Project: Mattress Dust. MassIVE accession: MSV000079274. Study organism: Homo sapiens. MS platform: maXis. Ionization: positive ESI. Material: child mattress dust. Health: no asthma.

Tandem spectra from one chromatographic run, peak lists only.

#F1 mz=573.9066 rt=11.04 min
high, > 30 % | 133.085 / 144.076 / 166.088 / 177.112 / 188.102 / 210.114 / 377.212 / 421.240 / 569.313
mid, 5–30 % | 178.115 / 221.137 / 265.166 / 283.175 / 289.161 / 333.189 / 513.375 / 525.287 / 571.414

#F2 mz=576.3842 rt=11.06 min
high, > 30 % | 576.383
low, ≤ 5 % | 133.085 / 144.077 / 166.090 / 177.111 / 188.102 / 210.116 / 221.139 / 333.187 / 377.213 / 378.220 / 419.223 / 421.240 / 463.254 / 465.261 / 485.346 / 569.314 / 570.309

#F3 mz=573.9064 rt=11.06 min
high, > 30 % | 133.086 / 144.077 / 166.089 / 177.112 / 188.102 / 333.186 / 377.217 / 525.289
mid, 5–30 % | 131.071 / 221.138 / 232.131 / 289.163 / 419.223 / 421.237 / 443.305 / 465.259 / 569.310 / 571.415

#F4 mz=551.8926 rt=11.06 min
high, > 30 % | 133.085 / 144.076 / 166.088 / 177.111 / 333.188 / 525.287
mid, 5–30 % | 188.102 / 199.092 / 210.113 / 221.136 / 305.157 / 375.199 / 377.215 / 421.239 / 427.304 / 463.256 / 499.358 / 529.369

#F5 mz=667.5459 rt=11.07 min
high, > 30 % | 667.547
mid, 5–30 % | 664.935 / 665.433
low, ≤ 5 % | 664.437 / 665.952

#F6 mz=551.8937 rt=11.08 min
high, > 30 % | 133.086 / 144.075 / 166.090 / 177.112 / 221.138 / 333.188 / 377.214 / 421.241 / 525.290
mid, 5–30 % | 117.091 / 124.078 / 188.102 / 261.127 / 289.160 / 309.191 / 419.224 / 427.302 / 481.263

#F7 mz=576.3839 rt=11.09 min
high, > 30 % | 576.384
mid, 5–30 % | 177.113
low, ≤ 5 % | 133.087 / 471.332

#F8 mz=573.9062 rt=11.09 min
high, > 30 % | 133.086 / 144.076 / 177.111 / 569.313

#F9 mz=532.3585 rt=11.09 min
high, > 30 % | 532.358
mid, 5–30 % | 166.088
low, ≤ 5 % | 133.086 / 134.089 / 144.078 / 177.111 / 289.161 / 333.188 / 377.214 / 421.236 / 482.271 / 525.289

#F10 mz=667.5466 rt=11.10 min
high, > 30 % | 667.546
mid, 5–30 % | 664.938 / 665.455
low, ≤ 5 % | 664.424

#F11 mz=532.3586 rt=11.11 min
high, > 30 % | 532.358
mid, 5–30 % | 177.112
low, ≤ 5 % | 117.087 / 131.068 / 133.085 / 144.076 / 166.089 / 188.103 / 289.163 / 333.186 / 377.214 / 419.229 / 421.239 / 437.225 / 471.325 / 485.345 / 499.365 / 525.287

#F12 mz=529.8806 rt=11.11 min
high, > 30 % | 102.067 / 133.086 / 144.077 / 166.090 / 177.111 / 221.139 / 333.189 / 377.214 / 525.289
mid, 5–30 % | 188.104 / 331.175 / 375.199 / 378.217 / 421.241 / 481.262 / 499.356 / 526.294 / 527.391

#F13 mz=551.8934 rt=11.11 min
high, > 30 % | 133.088 / 144.077 / 333.187 / 377.217 / 525.281

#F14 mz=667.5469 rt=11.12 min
high, > 30 % | 667.550
mid, 5–30 % | 665.457
low, ≤ 5 % | 143.106 / 177.111 / 211.094 / 284.267 / 311.288 / 664.435 / 664.944

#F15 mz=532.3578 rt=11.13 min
high, > 30 % | 532.357
low, ≤ 5 % | 133.086 / 144.076 / 177.113 / 421.245 / 525.286

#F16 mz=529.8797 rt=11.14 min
high, > 30 % | 133.085 / 144.076 / 166.089 / 177.112 / 377.213
mid, 5–30 % | 525.285

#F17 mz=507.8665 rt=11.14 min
high, > 30 % | 133.085 / 144.076 / 166.090 / 177.110 / 289.162 / 333.190 / 334.192 / 377.211 / 421.244 / 481.263
mid, 5–30 % | 309.187 / 375.200 / 437.237 / 463.252 / 469.388 / 482.263 / 499.361

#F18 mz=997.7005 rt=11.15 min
high, > 30 % | 997.698
mid, 5–30 % | 133.087

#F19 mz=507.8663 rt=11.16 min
high, > 30 % | 133.087 / 144.076 / 177.112 / 188.104 / 221.137 / 377.215 / 437.235 / 481.260
mid, 5–30 % | 333.191 / 421.241

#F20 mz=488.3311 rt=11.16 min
high, > 30 % | 488.331
mid, 5–30 % | 177.111 / 481.260

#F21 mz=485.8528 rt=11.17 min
high, > 30 % | 133.086 / 177.111 / 481.262 / 482.260

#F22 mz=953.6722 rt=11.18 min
high, > 30 % | 953.671

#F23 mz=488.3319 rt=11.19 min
high, > 30 % | 488.333
low, ≤ 5 % | 487.361

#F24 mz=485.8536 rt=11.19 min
high, > 30 % | 177.111 / 481.266 / 483.361

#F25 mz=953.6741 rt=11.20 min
high, > 30 % | 953.672

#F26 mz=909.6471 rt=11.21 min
high, > 30 % | 909.647
low, ≤ 5 % | 133.088

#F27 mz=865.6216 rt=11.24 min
high, > 30 % | 865.621
low, ≤ 5 % | 133.087

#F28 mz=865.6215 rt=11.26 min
high, > 30 % | 865.622
low, ≤ 5 % | 133.086

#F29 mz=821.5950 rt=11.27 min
high, > 30 % | 821.595

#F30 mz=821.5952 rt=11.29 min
high, > 30 % | 821.596
